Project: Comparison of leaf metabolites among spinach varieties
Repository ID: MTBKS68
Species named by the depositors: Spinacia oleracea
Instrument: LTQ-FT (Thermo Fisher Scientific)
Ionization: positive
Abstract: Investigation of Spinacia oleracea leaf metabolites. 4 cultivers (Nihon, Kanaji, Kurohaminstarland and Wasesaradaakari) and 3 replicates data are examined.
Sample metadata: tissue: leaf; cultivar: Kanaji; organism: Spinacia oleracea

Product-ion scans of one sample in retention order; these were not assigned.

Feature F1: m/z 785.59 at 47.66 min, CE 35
Strong (> 10 %): m/z 475.73 501.83 502.43 504.58 505.47 520.48 521.35 522.73 553.51 597.97 602.65 644.30 645.63
Weak (≤ 10 %): m/z 469.24

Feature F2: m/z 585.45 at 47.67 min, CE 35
Strong (> 10 %): m/z 475.37 487.49 493.41 511.44 529.52 567.51
Weak (≤ 10 %): m/z 337.23 409.38 461.28 473.46 489.42 501.42 515.39 549.51

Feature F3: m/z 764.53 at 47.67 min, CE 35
Strong (> 10 %): m/z 475.44 567.40 585.54 623.42
Weak (≤ 10 %): m/z 309.29 333.32 335.26 373.07 375.30 515.30 518.70 729.37 745.27 746.42

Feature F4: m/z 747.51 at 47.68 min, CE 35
Strong (> 10 %): m/z 584.94 585.56 693.45 711.44 729.49
Weak (≤ 10 %): m/z 423.08 459.60 475.39 549.18 579.64 606.65 627.37 639.37 728.85

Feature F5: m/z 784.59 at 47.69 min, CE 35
Strong (> 10 %): m/z 337.29 502.37 504.27 520.32 522.49
Weak (≤ 10 %): m/z 643.39

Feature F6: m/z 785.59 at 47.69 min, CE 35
Strong (> 10 %): m/z 293.28 300.08 370.91 485.32 502.39 503.24 504.27 520.47 521.45 523.02 634.78 643.24 643.86 644.92

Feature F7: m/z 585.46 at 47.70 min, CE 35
Strong (> 10 %): m/z 461.28 475.42 493.40 511.42 567.37
Weak (≤ 10 %): m/z 307.37 309.35 335.35 473.36 487.33 501.32 515.48 529.34 549.38

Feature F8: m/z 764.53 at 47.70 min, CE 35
Strong (> 10 %): m/z 567.44 585.35 623.50
Weak (≤ 10 %): m/z 239.01 307.33 313.17 335.36 347.30 404.99 426.14 475.51 493.23 497.42 729.02

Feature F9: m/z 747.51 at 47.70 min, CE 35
Strong (> 10 %): m/z 584.98 585.58 669.19 675.57 693.51 711.42 729.32
Weak (≤ 10 %): m/z 359.82 451.10 497.31 553.98 595.56 627.29 651.39

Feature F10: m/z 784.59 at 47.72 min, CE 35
Strong (> 10 %): m/z 443.39 502.37 504.39 520.39 522.22 643.44 645.14
Weak (≤ 10 %): m/z 275.03

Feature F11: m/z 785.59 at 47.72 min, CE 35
Strong (> 10 %): m/z 502.40 503.19 504.35 505.54 520.10 521.07 522.15 644.81
Weak (≤ 10 %): m/z 378.75 395.24 433.51 485.40 523.34 601.42

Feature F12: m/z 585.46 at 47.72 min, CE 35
Strong (> 10 %): m/z 475.39 493.45 511.39 567.51
Weak (≤ 10 %): m/z 213.20 309.39 337.27 397.36 443.36 473.41 487.32 515.50 529.41 549.38

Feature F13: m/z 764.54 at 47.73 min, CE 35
Strong (> 10 %): m/z 567.48 585.43 623.44
Weak (≤ 10 %): m/z 269.00 305.32 307.20 333.09 335.28 489.30 493.40 511.45 549.42 728.61 729.41

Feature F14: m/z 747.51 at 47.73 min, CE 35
Strong (> 10 %): m/z 585.54 627.64 711.40 729.34
Weak (≤ 10 %): m/z 227.53 341.16 433.28 553.80 597.42 606.49 609.57 651.51 669.50 693.45

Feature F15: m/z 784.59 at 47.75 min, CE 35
Strong (> 10 %): m/z 469.21 502.32 504.41 520.41 522.14 522.83 601.41
Weak (≤ 10 %): m/z 331.32 387.29 453.22 643.28

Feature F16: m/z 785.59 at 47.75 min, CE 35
Strong (> 10 %): m/z 274.59 288.93 307.13 359.45 497.24 502.34 503.54 504.41 505.29 602.90 644.21 733.32 736.31 767.56

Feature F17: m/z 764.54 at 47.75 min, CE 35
Strong (> 10 %): m/z 567.44 585.48 623.43 729.25
Weak (≤ 10 %): m/z 305.21 307.06 335.25 363.49 469.30 472.86 493.19 511.37 584.85 747.03

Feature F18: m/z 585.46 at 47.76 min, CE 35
Strong (> 10 %): m/z 475.43 487.31 493.47 511.45 567.38
Weak (≤ 10 %): m/z 335.33 337.27 355.32 419.39 461.32 501.37 515.31 529.24 549.37

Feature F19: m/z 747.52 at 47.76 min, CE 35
Strong (> 10 %): m/z 461.33 585.36 627.21 651.43 675.43 693.38 711.43 729.30
Weak (≤ 10 %): m/z 433.12 479.27 523.60 554.24 595.28 606.26

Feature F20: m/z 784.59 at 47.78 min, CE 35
Strong (> 10 %): m/z 448.18 502.46 504.44 520.58 522.48 643.19
Weak (≤ 10 %): m/z 672.35

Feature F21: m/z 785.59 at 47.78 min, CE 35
Strong (> 10 %): m/z 500.18 502.41 503.18 504.42 505.69 520.16 522.28 644.91
Weak (≤ 10 %): m/z 469.11 521.07 553.40 601.18 643.52 660.49

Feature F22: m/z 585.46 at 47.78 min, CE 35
Strong (> 10 %): m/z 475.34 493.40 501.27 511.43 567.37
Weak (≤ 10 %): m/z 309.31 335.26 337.32 461.28 473.41 487.40 515.45 529.37 549.43

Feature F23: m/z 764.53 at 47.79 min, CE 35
Strong (> 10 %): m/z 567.50 585.46 623.49
Weak (≤ 10 %): m/z 307.30 335.28 337.44 355.15 437.37 485.44 489.38 493.44 501.33 511.41 729.35

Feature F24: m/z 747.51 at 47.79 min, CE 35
Strong (> 10 %): m/z 585.43 669.57 693.35 711.14 729.50
Weak (≤ 10 %): m/z 226.97 369.28 491.73 511.37 534.33 567.40 609.52 651.16 675.32

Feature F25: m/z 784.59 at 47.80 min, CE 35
Strong (> 10 %): m/z 309.19 502.28 504.39 519.22 520.19 522.48 601.43 643.49
Weak (≤ 10 %): m/z 525.41 766.24

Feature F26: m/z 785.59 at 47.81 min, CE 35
Strong (> 10 %): m/z 502.26 503.23 504.08 504.73 505.52 516.27 520.37 521.44 601.60 602.65
Weak (≤ 10 %): m/z 307.04 443.07 522.22 690.50

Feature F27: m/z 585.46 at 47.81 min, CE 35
Strong (> 10 %): m/z 475.42 493.39 511.39 529.38 567.42
Weak (≤ 10 %): m/z 309.32 335.40 337.31 381.51 461.36 487.49 501.35 515.26 549.46

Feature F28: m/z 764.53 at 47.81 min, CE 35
Strong (> 10 %): m/z 585.45 623.48
Weak (≤ 10 %): m/z 335.29 337.30 405.26 461.27 487.43 493.24 501.25 515.24 554.00 567.43 595.50 729.27

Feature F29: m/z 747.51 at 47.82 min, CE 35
Strong (> 10 %): m/z 567.60 585.48 675.39 693.44 711.37 729.22
Weak (≤ 10 %): m/z 249.48 475.05 497.56 561.47 565.44 613.42 651.34 699.92

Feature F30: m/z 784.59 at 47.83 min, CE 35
Strong (> 10 %): m/z 502.38 520.38 522.51 643.48
Weak (≤ 10 %): m/z 504.59

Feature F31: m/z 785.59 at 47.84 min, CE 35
Strong (> 10 %): m/z 502.39 503.52 504.42 505.32 520.23 521.30 522.38 602.65
Weak (≤ 10 %): m/z 469.01 575.36 631.26 644.20 659.88 769.47

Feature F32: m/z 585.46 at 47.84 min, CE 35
Strong (> 10 %): m/z 475.49 493.44 511.29 567.46
Weak (≤ 10 %): m/z 213.20 307.39 355.29 405.41 461.38 473.46 487.47 489.40 501.31 515.39

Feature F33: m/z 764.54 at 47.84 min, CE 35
Strong (> 10 %): m/z 567.50 585.38 623.32
Weak (≤ 10 %): m/z 379.29 417.19 447.40 475.15 489.57 493.28 501.53 595.46 729.25 745.80 747.30

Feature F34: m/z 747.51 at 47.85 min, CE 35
Strong (> 10 %): m/z 585.51 711.19 729.31
Weak (≤ 10 %): m/z 307.37 377.34 415.23 451.31 479.32 567.37 583.62 609.26 651.73 675.35 693.37

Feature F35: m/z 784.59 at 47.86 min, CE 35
Strong (> 10 %): m/z 502.62 504.28 520.17 522.51 601.30 643.47
Weak (≤ 10 %): m/z 469.70

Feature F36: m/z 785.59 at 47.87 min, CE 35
Strong (> 10 %): m/z 444.28 502.40 503.62 504.45 505.15 518.79 520.22 521.44 522.20 523.53 601.69 602.57
Weak (≤ 10 %): m/z 451.29 567.36

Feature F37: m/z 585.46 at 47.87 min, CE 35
Strong (> 10 %): m/z 475.37 493.33 511.42 515.33 567.47
Weak (≤ 10 %): m/z 351.28 395.19 461.36 473.28 487.32 489.30 501.41 529.46 549.35

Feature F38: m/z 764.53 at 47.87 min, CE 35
Strong (> 10 %): m/z 567.39 585.42 623.34
Weak (≤ 10 %): m/z 335.22 337.21 475.33 493.41 511.09 554.44 729.30 747.41

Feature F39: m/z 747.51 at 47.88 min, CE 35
Strong (> 10 %): m/z 567.34 583.50 585.51 651.66 669.45 693.58 711.37 729.02 729.65
Weak (≤ 10 %): m/z 307.28 335.13 423.13 459.26 635.42

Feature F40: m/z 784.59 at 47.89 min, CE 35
Strong (> 10 %): m/z 502.25 504.51 520.08 522.40 643.84
Weak (≤ 10 %): m/z 496.96 553.30

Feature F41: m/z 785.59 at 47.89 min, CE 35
Strong (> 10 %): m/z 502.40 503.44 504.39 505.49 520.33 522.40 601.40
Weak (≤ 10 %): m/z 316.96 387.41 391.09 469.26 521.30 523.17 643.51

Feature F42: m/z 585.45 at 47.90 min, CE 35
Strong (> 10 %): m/z 475.38 493.38 501.43 511.47 567.34
Weak (≤ 10 %): m/z 307.24 309.33 333.38 395.33 461.34 487.33 515.43 529.40 549.45

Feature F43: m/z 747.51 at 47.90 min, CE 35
Strong (> 10 %): m/z 585.43 651.47 669.30 693.54 711.36 729.40
Weak (≤ 10 %): m/z 391.49 461.39 476.83 567.23 583.44 601.55 627.30 637.42

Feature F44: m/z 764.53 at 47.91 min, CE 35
Strong (> 10 %): m/z 567.47 585.45
Weak (≤ 10 %): m/z 335.32 475.31 493.38 515.25 623.37 729.23

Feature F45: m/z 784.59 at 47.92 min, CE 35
Strong (> 10 %): m/z 504.24 522.49 643.72
Weak (≤ 10 %): m/z 359.30 502.76

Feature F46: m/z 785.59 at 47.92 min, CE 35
Strong (> 10 %): m/z 274.04 502.37 503.42 504.43 505.56 520.23 521.33 522.34 523.33 616.52 644.02 644.71 741.21
Weak (≤ 10 %): m/z 391.37

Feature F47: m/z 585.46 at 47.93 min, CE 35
Strong (> 10 %): m/z 475.31 493.37 511.41 567.42
Weak (≤ 10 %): m/z 307.10 309.32 337.28 395.35 461.36 487.23 501.50 515.40 529.44 549.44

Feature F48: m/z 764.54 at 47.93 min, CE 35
Strong (> 10 %): m/z 567.37 585.33
Weak (≤ 10 %): m/z 307.12 335.38 475.54 493.43 511.47 623.09 729.27 746.71

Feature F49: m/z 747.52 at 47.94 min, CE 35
Strong (> 10 %): m/z 585.39 693.41 711.34 729.34
Weak (≤ 10 %): m/z 369.23 405.14 543.60 567.40 597.48 609.43 627.35 651.54 669.39 675.50

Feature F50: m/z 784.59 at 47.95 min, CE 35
Strong (> 10 %): m/z 502.39 504.49 520.54 522.18 601.70 627.28
Weak (≤ 10 %): m/z 597.12 643.54

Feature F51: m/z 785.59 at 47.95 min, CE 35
Strong (> 10 %): m/z 303.31 335.53 502.31 503.42 504.31 505.20 521.09 522.06 643.39 644.46

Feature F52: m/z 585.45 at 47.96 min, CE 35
Strong (> 10 %): m/z 461.34 475.38 493.33 511.37 567.42
Weak (≤ 10 %): m/z 337.29 355.30 369.38 383.31 487.49 489.37 501.32 515.31 529.57

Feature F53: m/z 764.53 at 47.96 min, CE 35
Strong (> 10 %): m/z 567.44 585.41
Weak (≤ 10 %): m/z 307.44 335.39 337.53 475.47 489.38 493.42 503.52 511.42 623.42 711.31 729.20 746.37

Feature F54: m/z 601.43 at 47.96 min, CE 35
Strong (> 10 %): m/z 221.28 393.24 491.39 509.25 565.36 583.39
Weak (≤ 10 %): m/z 209.24 223.29 286.23 287.30 300.27 301.36 367.35 375.28

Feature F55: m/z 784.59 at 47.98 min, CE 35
Strong (> 10 %): m/z 502.33 504.23 520.33 522.29
Weak (≤ 10 %): m/z 277.45 601.34

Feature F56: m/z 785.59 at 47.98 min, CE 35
Strong (> 10 %): m/z 502.43 503.23 504.37 505.32 520.46 521.62 522.52 526.37
Weak (≤ 10 %): m/z 241.29 302.39 317.27 359.03 523.27 601.71

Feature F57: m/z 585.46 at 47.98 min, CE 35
Strong (> 10 %): m/z 475.45 493.44 511.42 567.41
Weak (≤ 10 %): m/z 335.32 337.31 381.37 461.37 473.39 487.34 501.43 515.42 529.33 549.44

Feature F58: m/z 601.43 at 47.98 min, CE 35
Strong (> 10 %): m/z 221.11 393.27 491.37 509.34 565.39 583.39
Weak (≤ 10 %): m/z 247.22 286.51 300.18 301.34 385.32 391.29 421.36 435.26

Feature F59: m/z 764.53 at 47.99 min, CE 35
Strong (> 10 %): m/z 567.40 585.42
Weak (≤ 10 %): m/z 307.27 335.16 475.40 493.52 515.35 623.37 729.25 747.00

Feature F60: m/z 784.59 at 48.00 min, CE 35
Strong (> 10 %): m/z 502.33 504.57 520.38 522.42 525.03 615.42
Weak (≤ 10 %): m/z 251.41 387.17 553.21 618.40 766.72
